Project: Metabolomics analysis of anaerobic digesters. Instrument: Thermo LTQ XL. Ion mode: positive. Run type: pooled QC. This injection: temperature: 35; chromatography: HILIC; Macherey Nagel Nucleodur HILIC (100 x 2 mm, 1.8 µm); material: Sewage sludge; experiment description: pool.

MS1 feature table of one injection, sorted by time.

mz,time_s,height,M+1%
82.026,1009,1.2e4,-
262.981,1009,9.4e3,-
165.109,1010,2.5e5,-
325.953,1010,1.5e4,-
206.941,1010,1.5e4,-
164.140,1010,1.4e4,-
298.994,1010,1.4e4,-
164.080,1010,1.4e4,-
306.263,1010,9.1e3,-
280.931,1010,8.9e3,-
302.305,1010,8.9e3,-
225.986,1010,8.2e3,-
287.116,1011,9.2e4,-
82.970,1011,1.1e4,-
207.159,1012,1.0e4,-
411.321,1012,9.2e3,-
104.106,1013,1.1e4,-
192.052,1013,7.9e3,-
286.107,1014,1.2e4,-
83.060,1014,8.5e3,-
98.975,1015,2.0e4,-
164.103,1016,2.8e4,-
297.957,1016,8.5e3,-
208.990,1016,6.1e4,-
200.014,1016,1.0e4,-
225.986,1017,1.1e4,-
227.001,1018,2.0e4,-
286.108,1018,1.6e4,-
323.954,1018,1.5e4,-
309.099,1018,1.1e4,-
151.096,1019,1.4e4,-
225.002,1020,3.3e4,-
104.992,1021,2.2e4,-
98.975,1021,1.8e4,-
158.985,1021,1.5e4,-
256.951,1021,1.2e4,-
358.368,1021,1.2e4,-
64.016,1021,8.7e3,-
220.919,1021,8.3e3,-
109.075,1021,8.3e3,-
